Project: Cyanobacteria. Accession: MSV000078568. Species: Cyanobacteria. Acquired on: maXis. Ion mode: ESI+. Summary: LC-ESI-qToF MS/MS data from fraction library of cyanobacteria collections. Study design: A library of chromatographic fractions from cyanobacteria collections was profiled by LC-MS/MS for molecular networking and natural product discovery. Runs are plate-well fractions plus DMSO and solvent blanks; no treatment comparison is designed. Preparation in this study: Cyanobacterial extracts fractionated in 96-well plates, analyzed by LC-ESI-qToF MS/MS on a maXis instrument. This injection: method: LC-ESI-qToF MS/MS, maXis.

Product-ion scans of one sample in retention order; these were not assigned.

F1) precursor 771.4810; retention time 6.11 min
771.480 : 100, 767.536 : 9, 200.985 : 7, 302.853 : 7, 341.275 : 7, 749.399 : 7, 712.442 : 7, 491.248 : 7, 270.123 : 6, 352.185 : 6, 485.326 : 6, 486.231 : 6, 226.950 : 6, 486.013 : 6

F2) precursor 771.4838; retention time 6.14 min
771.485 : 100, 490.265 : 11, 279.190 : 8, 201.129 : 7, 239.098 : 7, 213.260 : 7, 395.233 : 7, 301.146 : 6, 371.242 : 6, 338.073 : 6, 649.320 : 6, 299.080 : 6, 367.139 : 6, 274.158 : 6

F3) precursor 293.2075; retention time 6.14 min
293.209 : 100, 160.133 : 33, 161.135 : 13, 277.215 : 9, 275.201 : 9, 156.893 : 8, 167.031 : 8, 291.195 : 8, 149.023 : 8, 102.090 : 8, 266.089 : 7, 142.119 : 7, 199.093 : 7, 224.948 : 7

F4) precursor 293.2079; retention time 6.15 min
293.208 : 100, 277.214 : 13, 160.135 : 12, 149.021 : 11, 142.123 : 11, 138.103 : 9, 161.138 : 8, 273.192 : 8, 235.108 : 8, 110.105 : 7, 107.054 : 7, 217.122 : 7, 271.158 : 7, 117.113 : 7

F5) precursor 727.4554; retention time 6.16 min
727.459 : 100, 449.237 : 7, 453.273 : 7, 307.221 : 6, 301.145 : 6, 436.271 : 5, 441.294 : 5, 723.517 : 5, 724.434 : 5, 149.027 : 4, 723.430 : 4, 494.226 : 4, 479.258 : 4, 409.709 : 4

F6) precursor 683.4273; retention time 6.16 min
683.428 : 100, 512.271 : 16, 310.198 : 8, 513.276 : 6, 311.199 : 5, 679.509 : 5, 327.216 : 4, 315.143 : 4, 173.131 : 4, 240.050 : 4, 680.277 : 4, 387.127 : 4, 479.228 : 4, 325.175 : 4

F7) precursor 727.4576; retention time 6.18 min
727.459 : 100, 441.299 : 10, 489.261 : 8, 449.237 : 7, 450.232 : 5, 343.201 : 4, 693.437 : 4, 301.178 : 4, 453.276 : 4, 471.262 : 4, 198.067 : 4, 259.072 : 4, 165.067 : 4, 242.924 : 4

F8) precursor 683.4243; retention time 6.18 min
683.431 : 100, 512.274 : 12, 679.464 : 7, 513.279 : 7, 310.197 : 7, 514.278 : 5, 591.199 : 5, 638.301 : 5, 680.375 : 5, 279.129 : 4, 374.128 : 4, 466.706 : 4, 200.106 : 4, 204.112 : 4

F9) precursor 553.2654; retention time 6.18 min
551.356 : 100, 522.333 : 27, 438.281 : 26, 553.268 : 25, 410.199 : 22, 337.183 : 22, 528.342 : 21, 254.054 : 20, 521.224 : 18, 253.113 : 17, 109.053 : 17, 208.184 : 17, 222.128 : 17, 272.136 : 16

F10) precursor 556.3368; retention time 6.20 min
556.336 : 100, 528.344 : 15, 414.237 : 10, 353.222 : 9, 355.199 : 8, 437.279 : 8, 553.271 : 7, 454.266 : 7, 440.254 : 7, 299.154 : 7, 322.168 : 7, 211.126 : 7, 355.245 : 7, 469.316 : 7

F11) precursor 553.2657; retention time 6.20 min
551.353 : 100, 437.282 : 30, 528.341 : 28, 266.139 : 28, 325.198 : 28, 353.238 : 28, 281.124 : 26, 522.327 : 26, 454.272 : 25, 267.138 : 25, 377.217 : 24, 265.128 : 23, 297.152 : 23, 288.137 : 22

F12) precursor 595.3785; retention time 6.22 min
595.380 : 100, 592.275 : 16, 593.277 : 13, 164.107 : 8, 591.275 : 7, 509.270 : 6, 556.308 : 5, 565.294 : 4, 279.144 : 4, 370.245 : 4, 467.816 : 4, 249.092 : 4, 347.224 : 4, 520.244 : 4

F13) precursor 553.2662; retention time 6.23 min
551.355 : 100, 325.187 : 19, 414.238 : 17, 293.165 : 15, 291.152 : 15, 440.252 : 14, 478.264 : 14, 553.261 : 14, 408.191 : 13, 296.154 : 13, 469.305 : 13, 270.139 : 13, 529.335 : 12, 218.088 : 11

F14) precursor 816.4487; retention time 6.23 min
816.453 : 100, 713.427 : 12, 371.249 : 10, 441.206 : 10, 369.193 : 9, 289.100 : 9, 374.235 : 9, 371.177 : 9, 433.125 : 9, 423.115 : 9, 301.182 : 9, 390.198 : 8, 394.994 : 8, 418.302 : 8

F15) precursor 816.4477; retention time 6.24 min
816.450 : 100, 353.269 : 11, 301.172 : 7, 121.103 : 5, 795.463 : 5, 641.215 : 5, 135.005 : 5, 373.169 : 5, 539.286 : 5, 671.841 : 5, 340.184 : 5, 384.117 : 5, 714.450 : 5, 390.202 : 5

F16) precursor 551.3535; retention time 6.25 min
551.355 : 100, 164.102 : 11, 465.247 : 9, 528.355 : 9, 186.097 : 8, 170.039 : 7, 360.847 : 7, 301.100 : 7, 419.206 : 6, 280.195 : 6, 109.067 : 6, 549.301 : 6, 292.147 : 6, 442.205 : 6

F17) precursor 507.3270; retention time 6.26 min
507.328 : 100, 164.109 : 32, 374.232 : 12, 490.785 : 10, 422.225 : 10, 256.123 : 9, 323.186 : 9, 346.242 : 9, 380.184 : 9, 121.065 : 9, 231.046 : 9, 234.108 : 8, 505.188 : 8, 199.090 : 8

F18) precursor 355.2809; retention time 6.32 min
355.282 : 100, 353.267 : 39, 281.293 : 3, 353.135 : 3, 215.054 : 3, 280.196 : 3, 214.080 : 3, 248.028 : 3, 324.056 : 3, 279.689 : 2, 315.306 : 2, 71.066 : 2, 285.128 : 2, 220.940 : 2

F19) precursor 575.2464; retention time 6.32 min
575.248 : 100, 344.224 : 14, 479.247 : 14, 248.092 : 12, 166.084 : 12, 345.234 : 9, 480.245 : 8, 517.217 : 7, 404.236 : 7, 220.098 : 7, 144.062 : 6, 515.232 : 6, 426.219 : 6, 540.271 : 6

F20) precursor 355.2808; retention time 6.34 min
355.282 : 100, 353.267 : 32, 279.189 : 2, 295.165 : 2, 296.149 : 2, 153.019 : 2, 297.169 : 2, 353.212 : 2, 288.933 : 2, 119.090 : 2, 117.087 : 1, 335.247 : 1, 138.135 : 1, 149.146 : 1

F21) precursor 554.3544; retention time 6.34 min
554.356 : 100, 551.355 : 25, 552.358 : 16, 222.120 : 5, 202.069 : 4, 442.217 : 4, 552.469 : 4, 440.221 : 3, 344.196 : 3, 204.058 : 3, 380.196 : 3, 424.249 : 3, 353.943 : 2, 171.028 : 2

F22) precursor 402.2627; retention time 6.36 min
164.107 : 100, 165.111 : 32, 374.269 : 25, 375.268 : 24, 402.265 : 15, 399.315 : 12, 138.065 : 12, 150.086 : 9, 187.073 : 7, 152.102 : 6, 132.090 : 6, 322.074 : 6, 363.156 : 6, 202.123 : 6

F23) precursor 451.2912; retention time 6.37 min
451.294 : 100, 248.125 : 10, 149.136 : 8, 413.079 : 8, 449.289 : 8, 317.164 : 8, 406.693 : 8, 121.063 : 7, 272.188 : 7, 437.314 : 7, 448.318 : 7, 449.341 : 7, 319.169 : 7, 335.217 : 7

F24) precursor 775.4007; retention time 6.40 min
775.406 : 100, 648.311 : 32, 686.044 : 13, 158.959 : 11, 771.475 : 10, 555.356 : 10, 773.506 : 10, 772.486 : 9, 728.387 : 8, 349.203 : 8, 501.143 : 8, 383.119 : 8, 178.078 : 8, 348.088 : 8

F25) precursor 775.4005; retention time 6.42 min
775.402 : 100, 648.305 : 36, 649.303 : 14, 772.484 : 12, 773.492 : 11, 771.492 : 10, 650.314 : 10, 322.170 : 10, 447.756 : 9, 772.916 : 9, 342.179 : 8, 551.337 : 8, 271.112 : 8, 387.264 : 8

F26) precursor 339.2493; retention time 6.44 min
339.250 : 100, 130.076 : 8, 51.976 : 7, 177.070 : 7, 217.117 : 7, 187.138 : 6, 208.106 : 6, 231.173 : 6, 263.130 : 6, 301.143 : 6, 302.220 : 6, 320.283 : 6, 187.070 : 6, 320.081 : 5

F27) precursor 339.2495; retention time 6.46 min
339.251 : 100, 234.928 : 4, 245.156 : 4, 290.890 : 3, 221.123 : 3, 291.158 : 3, 193.112 : 3, 319.223 : 3, 207.100 : 3, 253.908 : 3, 322.660 : 3, 282.904 : 3, 233.278 : 3, 337.240 : 3

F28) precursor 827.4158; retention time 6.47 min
759.429 : 100, 760.434 : 52, 761.435 : 11, 762.449 : 10, 633.328 : 10, 632.329 : 8, 369.216 : 7, 364.296 : 6, 440.208 : 6, 669.316 : 6, 524.270 : 6, 573.086 : 6, 513.182 : 6, 251.122 : 5

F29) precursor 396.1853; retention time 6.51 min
367.275 : 100, 144.081 : 99, 259.123 : 20, 377.314 : 19, 388.204 : 18, 393.210 : 17, 384.792 : 16, 286.103 : 14, 109.100 : 14, 198.061 : 14, 236.202 : 13, 191.107 : 13, 133.104 : 12, 210.124 : 12

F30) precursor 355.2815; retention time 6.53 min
355.284 : 100, 353.267 : 33

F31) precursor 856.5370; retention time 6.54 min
856.537 : 100, 353.268 : 17, 772.493 : 16, 771.489 : 15, 673.417 : 14, 757.460 : 11, 533.331 : 10, 672.410 : 9, 255.210 : 7, 455.042 : 7, 184.972 : 7, 319.173 : 7, 753.477 : 6, 226.951 : 6

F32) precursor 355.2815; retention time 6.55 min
355.283 : 100, 353.267 : 44

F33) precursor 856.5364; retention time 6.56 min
856.536 : 100, 771.484 : 14, 672.430 : 14, 672.390 : 9, 754.478 : 8, 356.302 : 8, 374.223 : 8, 674.419 : 8, 719.466 : 8, 326.910 : 7, 673.410 : 7, 758.465 : 7, 590.313 : 7, 854.241 : 7

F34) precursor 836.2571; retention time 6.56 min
836.259 : 100, 776.240 : 64, 740.262 : 43, 360.121 : 32, 778.241 : 27, 834.243 : 26, 403.128 : 24, 774.221 : 24, 834.558 : 20, 513.117 : 20, 732.261 : 19, 362.118 : 17, 777.232 : 16, 375.260 : 15

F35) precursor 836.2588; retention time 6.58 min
836.257 : 100, 740.262 : 38, 776.238 : 33, 741.266 : 24, 834.558 : 24, 778.235 : 21, 777.241 : 16, 394.083 : 15, 360.123 : 13, 834.247 : 13, 816.548 : 12, 586.176 : 12, 779.240 : 12, 800.288 : 11

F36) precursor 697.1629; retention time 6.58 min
697.167 : 100, 661.189 : 45, 663.192 : 40, 353.264 : 39, 355.280 : 33, 526.287 : 26, 619.183 : 26, 207.140 : 24, 354.010 : 24, 311.139 : 23, 105.068 : 22, 199.130 : 21, 511.844 : 21, 380.118 : 20

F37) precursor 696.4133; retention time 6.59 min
696.419 : 100, 526.285 : 40, 310.198 : 17, 617.201 : 16, 527.296 : 15, 661.185 : 15, 662.209 : 14, 353.267 : 13, 618.212 : 13, 519.336 : 11, 227.139 : 10, 558.929 : 10, 365.139 : 9, 486.224 : 9

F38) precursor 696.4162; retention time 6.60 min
696.419 : 100, 310.197 : 31, 526.289 : 24, 355.282 : 23, 693.402 : 15, 248.122 : 14, 283.145 : 14, 369.254 : 12, 511.709 : 10, 617.195 : 9, 471.277 : 8, 641.376 : 8, 380.281 : 8, 301.159 : 8

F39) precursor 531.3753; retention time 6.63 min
531.375 : 100, 404.277 : 54, 405.280 : 21, 529.321 : 10, 272.119 : 8, 442.993 : 8, 387.228 : 8, 207.108 : 7, 346.175 : 7, 446.737 : 7, 164.135 : 6, 287.097 : 6, 290.180 : 6, 327.137 : 6

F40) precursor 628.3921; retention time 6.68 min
628.393 : 100, 584.367 : 23, 585.374 : 18, 381.248 : 12, 164.107 : 11, 269.100 : 10, 283.161 : 9, 560.360 : 9, 625.396 : 9, 230.121 : 9, 421.503 : 9, 354.939 : 9, 424.224 : 9, 487.286 : 9

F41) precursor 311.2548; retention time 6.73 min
311.256 : 100, 149.132 : 15, 273.154 : 12, 309.123 : 12, 157.060 : 11, 123.133 : 11, 171.146 : 11, 201.076 : 11, 309.209 : 10, 281.112 : 10, 127.149 : 10, 242.917 : 10, 294.239 : 9, 293.284 : 9

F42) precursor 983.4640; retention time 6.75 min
503.227 : 100, 505.226 : 32, 504.231 : 28, 248.093 : 8, 506.227 : 7, 332.223 : 6, 467.249 : 4

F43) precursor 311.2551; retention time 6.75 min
309.204 : 100, 311.254 : 45, 221.154 : 12, 184.809 : 8, 113.896 : 7, 205.976 : 7, 303.117 : 6, 257.185 : 6, 165.169 : 6, 139.112 : 6, 241.137 : 6, 247.098 : 6, 167.039 : 6, 161.097 : 5

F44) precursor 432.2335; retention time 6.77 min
432.235 : 100, 154.049 : 9, 248.037 : 8, 133.104 : 7, 402.274 : 7, 362.130 : 7, 408.312 : 7, 146.104 : 7, 347.847 : 7, 114.053 : 6, 160.991 : 6, 216.976 : 6, 172.984 : 6, 201.130 : 6

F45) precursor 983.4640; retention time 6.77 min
503.228 : 100, 505.228 : 38, 504.232 : 24, 332.216 : 15, 467.243 : 6, 857.891 : 6, 506.229 : 5, 424.319 : 5, 521.239 : 5, 333.129 : 5, 301.121 : 5, 151.109 : 4, 220.093 : 4, 251.134 : 4

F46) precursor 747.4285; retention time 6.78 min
747.429 : 100, 383.272 : 38, 634.346 : 32, 382.268 : 29, 276.157 : 18, 384.281 : 16, 635.351 : 16, 279.001 : 10, 745.437 : 10, 390.264 : 10, 247.220 : 9, 636.377 : 9, 243.134 : 8, 494.182 : 8

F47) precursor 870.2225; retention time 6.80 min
870.225 : 100, 774.225 : 88, 776.222 : 55, 834.242 : 39, 775.227 : 39, 836.242 : 18, 394.085 : 17, 777.228 : 17, 835.239 : 13, 403.130 : 11, 382.272 : 9, 852.246 : 9, 733.225 : 9, 850.236 : 8

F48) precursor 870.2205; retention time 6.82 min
774.224 : 100, 870.225 : 67, 775.224 : 40, 776.222 : 28, 834.245 : 21, 394.080 : 14, 835.243 : 14, 777.223 : 11, 836.245 : 9, 730.229 : 9, 850.240 : 8, 140.107 : 8, 166.032 : 6, 849.243 : 6

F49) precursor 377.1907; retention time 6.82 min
309.205 : 100, 310.207 : 23, 195.122 : 12, 311.213 : 8, 133.083 : 7, 231.079 : 6, 219.079 : 5, 203.175 : 4

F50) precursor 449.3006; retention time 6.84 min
306.193 : 100, 306.698 : 33, 413.219 : 33, 262.167 : 26, 315.199 : 24, 215.057 : 23, 325.169 : 22, 382.275 : 21, 431.236 : 17, 111.118 : 17, 271.176 : 15, 127.006 : 15, 307.199 : 12, 344.185 : 10

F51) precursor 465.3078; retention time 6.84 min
356.196 : 100, 465.308 : 91, 202.064 : 54, 171.021 : 29, 159.019 : 15, 248.089 : 13, 143.025 : 13, 463.318 : 13, 166.088 : 12, 202.107 : 12, 329.201 : 11, 330.215 : 11, 435.265 : 9, 111.141 : 8

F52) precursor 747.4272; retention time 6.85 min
747.430 : 100, 383.276 : 43, 382.271 : 33, 634.339 : 33, 635.347 : 30, 620.323 : 29, 459.169 : 21, 309.204 : 21, 384.275 : 19, 385.286 : 19, 355.278 : 18, 465.171 : 15, 395.314 : 14, 621.338 : 13

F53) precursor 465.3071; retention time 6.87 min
465.311 : 100, 356.197 : 52, 202.064 : 35, 248.097 : 12, 159.021 : 9, 310.213 : 9, 463.298 : 8, 309.204 : 7, 137.064 : 7, 159.095 : 6, 193.082 : 6, 329.201 : 6, 253.084 : 6, 338.212 : 6

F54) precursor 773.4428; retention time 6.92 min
773.446 : 100, 646.348 : 38, 647.350 : 12, 771.485 : 11, 648.357 : 9, 574.206 : 8, 632.334 : 8, 701.337 : 7, 576.226 : 7, 633.334 : 6, 288.931 : 6, 540.259 : 6, 575.223 : 6, 646.032 : 5

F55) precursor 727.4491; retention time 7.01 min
355.283 : 100, 356.282 : 38, 727.457 : 27, 309.211 : 11, 181.070 : 10, 163.093 : 9, 313.178 : 9, 689.140 : 9, 389.912 : 8, 231.100 : 8, 174.138 : 8, 343.212 : 8, 298.233 : 8, 522.903 : 8

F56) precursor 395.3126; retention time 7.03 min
395.314 : 100, 335.293 : 6, 195.125 : 4, 377.323 : 4, 336.302 : 2, 197.078 : 2, 393.207 : 2, 378.337 : 2, 196.122 : 1, 192.085 : 1, 375.187 : 1, 379.275 : 1, 213.100 : 1, 393.303 : 1

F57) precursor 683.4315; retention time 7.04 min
355.282 : 100, 683.429 : 43, 356.286 : 32, 395.314 : 17, 208.129 : 12, 311.258 : 12, 414.286 : 12, 226.959 : 11, 355.060 : 11, 573.374 : 10, 607.345 : 10, 501.131 : 10, 254.886 : 10, 451.318 : 10

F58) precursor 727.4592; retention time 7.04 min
355.282 : 100, 356.283 : 21, 727.457 : 14, 355.202 : 7, 357.285 : 5

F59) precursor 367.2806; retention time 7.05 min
367.280 : 100, 365.331 : 13, 235.139 : 6, 365.144 : 6, 309.206 : 6, 95.096 : 6, 281.136 : 6, 365.196 : 6, 300.154 : 5, 207.125 : 5, 159.090 : 5, 303.259 : 5, 328.892 : 5, 144.069 : 5

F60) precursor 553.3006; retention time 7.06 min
202.061 : 100, 440.257 : 95, 204.064 : 41, 441.258 : 36, 171.021 : 29, 408.229 : 25, 442.254 : 21, 173.019 : 21, 551.360 : 21, 203.066 : 20, 551.271 : 20, 438.226 : 19, 439.226 : 15, 160.052 : 14

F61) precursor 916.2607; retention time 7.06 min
481.163 : 100, 916.263 : 85, 881.293 : 82, 421.138 : 63, 882.298 : 54, 677.962 : 51, 822.233 : 51, 422.114 : 51, 551.107 : 47, 553.100 : 42, 355.283 : 37, 822.279 : 37, 555.112 : 35, 353.183 : 34

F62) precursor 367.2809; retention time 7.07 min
367.281 : 100, 327.194 : 4, 309.198 : 3, 227.142 : 3, 245.227 : 2, 286.312 : 2, 311.254 : 2, 297.155 : 2, 246.866 : 2, 359.695 : 2, 364.265 : 2, 356.268 : 2, 176.055 : 2, 301.177 : 2

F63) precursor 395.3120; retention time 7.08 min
395.311 : 100, 195.122 : 51, 393.296 : 37, 377.328 : 25, 393.216 : 10, 378.334 : 10, 196.123 : 9, 333.272 : 8, 151.097 : 7, 89.063 : 6, 328.337 : 6, 110.102 : 5, 362.319 : 5, 231.091 : 5

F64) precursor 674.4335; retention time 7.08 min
674.434 : 100, 474.290 : 11, 134.097 : 6, 405.243 : 5, 305.112 : 4, 307.924 : 4, 118.948 : 4, 355.329 : 4, 183.955 : 4, 625.379 : 3, 119.072 : 3, 390.297 : 3, 131.082 : 3, 523.846 : 3

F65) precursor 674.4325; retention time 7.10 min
674.435 : 100, 474.294 : 10, 405.240 : 5, 240.201 : 4, 355.285 : 3, 226.063 : 3, 388.334 : 3, 471.245 : 3, 237.930 : 3, 652.351 : 3, 492.891 : 3, 400.310 : 3, 237.160 : 3, 250.154 : 3

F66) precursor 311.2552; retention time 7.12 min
311.256 : 100, 309.204 : 35, 308.743 : 13, 309.135 : 11, 141.101 : 8, 270.185 : 8, 230.894 : 7, 263.239 : 7, 167.139 : 7, 293.247 : 7, 173.081 : 6, 279.979 : 6, 291.104 : 6, 157.013 : 6

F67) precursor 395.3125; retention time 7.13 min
195.122 : 100, 377.326 : 53, 395.313 : 47, 196.124 : 20, 378.329 : 18, 133.087 : 12, 393.206 : 5, 64.989 : 5, 183.215 : 5, 299.163 : 5, 359.268 : 5, 123.121 : 5, 91.052 : 5, 115.144 : 5

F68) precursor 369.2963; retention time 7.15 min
369.297 : 100, 351.170 : 6, 307.250 : 5, 145.019 : 5, 160.012 : 5, 302.182 : 5, 253.182 : 5, 291.253 : 5, 330.193 : 5, 310.214 : 5, 301.176 : 4, 214.917 : 4, 224.089 : 4, 311.247 : 4

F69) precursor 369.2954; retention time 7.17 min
369.297 : 100, 367.276 : 7, 309.203 : 6, 351.242 : 6, 161.137 : 5, 231.052 : 4, 310.984 : 4, 315.351 : 4, 147.121 : 4, 327.209 : 4, 301.176 : 4, 107.064 : 4, 177.110 : 4, 302.237 : 4

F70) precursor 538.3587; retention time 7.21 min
538.361 : 100, 535.349 : 17, 226.941 : 13, 373.194 : 12, 480.500 : 12, 268.096 : 12, 473.905 : 12, 343.198 : 12, 306.181 : 11, 287.134 : 11, 355.281 : 10, 404.909 : 10, 519.582 : 10, 223.146 : 10

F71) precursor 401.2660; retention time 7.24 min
401.267 : 100, 399.307 : 23, 398.759 : 3, 209.118 : 3, 383.208 : 2, 267.168 : 2, 367.283 : 2, 390.730 : 1, 385.683 : 1, 315.125 : 1, 333.304 : 1, 390.186 : 1, 169.015 : 1, 179.102 : 1

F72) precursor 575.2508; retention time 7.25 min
573.268 : 100, 575.258 : 49, 166.085 : 19, 389.223 : 17, 248.094 : 14, 327.205 : 14, 138.063 : 13, 539.281 : 11, 390.230 : 11, 573.332 : 11, 287.191 : 10, 341.102 : 10, 389.712 : 10, 540.326 : 10

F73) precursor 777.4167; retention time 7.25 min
777.416 : 100, 650.319 : 21, 401.267 : 20, 273.115 : 10, 553.268 : 9, 775.445 : 8, 385.237 : 8, 723.395 : 8, 582.328 : 7, 692.346 : 7, 209.121 : 7, 381.228 : 7, 385.175 : 7, 755.951 : 7

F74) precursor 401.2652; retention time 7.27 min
401.266 : 100, 399.308 : 60, 151.102 : 7, 384.215 : 7, 147.119 : 7, 398.260 : 6, 230.199 : 6, 324.170 : 6, 382.211 : 6, 311.286 : 5, 184.953 : 5, 217.110 : 5, 380.067 : 5, 297.141 : 5

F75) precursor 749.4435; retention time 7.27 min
749.446 : 100, 636.365 : 42, 637.364 : 15, 638.362 : 8, 217.163 : 6, 278.172 : 6, 381.131 : 5, 636.492 : 5, 650.298 : 5, 334.103 : 5, 252.084 : 5, 311.160 : 5, 401.268 : 5, 701.425 : 5

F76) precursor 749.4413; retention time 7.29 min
749.445 : 100, 636.362 : 26, 637.361 : 18, 381.185 : 5, 638.363 : 5, 524.231 : 5, 539.315 : 5, 525.241 : 5, 400.264 : 4, 242.116 : 4, 371.165 : 4, 280.185 : 4, 277.149 : 3, 176.116 : 3

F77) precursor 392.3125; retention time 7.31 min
392.314 : 100, 221.176 : 32, 374.303 : 25, 195.122 : 23, 250.177 : 19, 390.294 : 15, 220.164 : 13, 236.161 : 12, 377.335 : 12, 222.174 : 11, 178.120 : 10, 290.210 : 9, 164.102 : 9, 122.060 : 7

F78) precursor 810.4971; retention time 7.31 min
810.500 : 100, 134.096 : 34, 373.211 : 26, 194.116 : 24, 222.186 : 20, 223.188 : 19, 250.180 : 16, 345.215 : 16, 297.223 : 16, 212.128 : 15, 166.125 : 13, 506.186 : 12, 184.140 : 12, 180.097 : 12

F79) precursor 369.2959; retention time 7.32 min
369.297 : 100, 336.286 : 15, 220.947 : 8, 323.905 : 8, 166.101 : 8, 220.018 : 8, 367.229 : 8, 137.124 : 7, 221.861 : 7, 311.125 : 7, 301.131 : 7, 350.309 : 7, 329.250 : 7, 327.083 : 6

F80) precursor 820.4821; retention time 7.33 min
820.480 : 100, 380.704 : 11, 717.450 : 10, 470.022 : 10, 818.512 : 10, 308.284 : 9, 269.218 : 9, 817.516 : 9, 216.120 : 8, 401.930 : 8, 639.146 : 8, 526.660 : 8, 749.448 : 8, 514.219 : 7

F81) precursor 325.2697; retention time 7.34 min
325.270 : 100, 295.155 : 11, 309.288 : 10, 307.261 : 10, 186.233 : 10, 167.183 : 9, 282.194 : 9, 323.214 : 9, 259.966 : 8, 233.077 : 8, 280.269 : 8, 277.218 : 8, 277.185 : 7, 165.161 : 7

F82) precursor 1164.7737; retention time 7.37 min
832.479 : 100, 833.487 : 68, 834.484 : 26, 469.285 : 9, 347.190 : 8, 835.485 : 7, 935.930 : 7, 835.209 : 7, 761.450 : 7, 833.174 : 7, 482.221 : 7, 504.204 : 6, 821.492 : 6, 959.765 : 6

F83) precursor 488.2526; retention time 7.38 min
488.253 : 100, 279.196 : 19, 322.172 : 8, 470.249 : 8, 323.178 : 7, 158.102 : 7, 181.084 : 6, 420.193 : 6, 96.090 : 6, 416.253 : 5, 280.196 : 5, 472.235 : 5, 242.849 : 5, 136.082 : 5

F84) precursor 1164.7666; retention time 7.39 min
832.479 : 100, 833.484 : 62, 834.479 : 16, 301.171 : 13, 833.570 : 12, 630.391 : 12, 820.481 : 11, 1019.756 : 9, 780.143 : 9, 871.845 : 9, 636.071 : 8, 1001.887 : 8, 439.319 : 8, 815.376 : 8

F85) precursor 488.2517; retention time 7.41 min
488.255 : 100, 470.243 : 4, 320.173 : 3, 322.166 : 3, 472.239 : 1, 485.285 : 1, 432.305 : 1, 471.254 : 1, 474.252 : 1, 279.187 : 1, 315.218 : 1, 139.037 : 1, 224.955 : 1, 457.666 : 1

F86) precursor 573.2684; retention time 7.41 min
573.269 : 100, 248.092 : 15, 166.085 : 8, 143.143 : 6, 260.127 : 6, 220.095 : 5, 537.297 : 5, 249.099 : 5, 135.042 : 5, 193.005 : 5, 439.248 : 4, 137.061 : 4, 510.256 : 4, 523.309 : 4

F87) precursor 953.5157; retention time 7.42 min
488.253 : 100, 490.251 : 45, 489.256 : 23, 470.245 : 11, 491.257 : 10, 320.178 : 8, 471.236 : 7, 472.255 : 6, 487.242 : 6, 207.143 : 4, 257.118 : 4, 495.223 : 4, 549.344 : 4

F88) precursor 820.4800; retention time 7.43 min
820.482 : 100, 355.281 : 27, 356.281 : 7, 694.335 : 4, 390.199 : 3, 695.327 : 3, 679.352 : 3, 718.458 : 2, 717.457 : 2, 422.255 : 2, 818.507 : 2, 299.148 : 2, 337.071 : 2, 357.278 : 2

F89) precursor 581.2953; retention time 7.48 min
578.287 : 100, 579.292 : 37, 468.252 : 21, 166.087 : 15, 577.284 : 14, 202.064 : 12, 135.044 : 12, 167.088 : 12, 405.286 : 10, 249.097 : 10, 204.062 : 10, 470.247 : 9, 138.093 : 8, 540.311 : 8

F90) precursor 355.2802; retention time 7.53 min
355.280 : 100, 353.264 : 19, 279.205 : 13, 147.029 : 10, 341.253 : 10, 303.165 : 9, 297.214 : 9, 353.300 : 8, 275.115 : 8, 166.168 : 8, 324.285 : 8, 353.155 : 8, 107.964 : 7, 226.902 : 7

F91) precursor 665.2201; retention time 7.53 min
407.022 : 100, 409.020 : 98, 305.112 : 54, 410.025 : 47, 408.024 : 31, 279.192 : 18, 280.197 : 16, 335.254 : 14, 351.257 : 11, 407.239 : 11, 167.129 : 11, 496.867 : 10, 336.264 : 10, 199.127 : 10
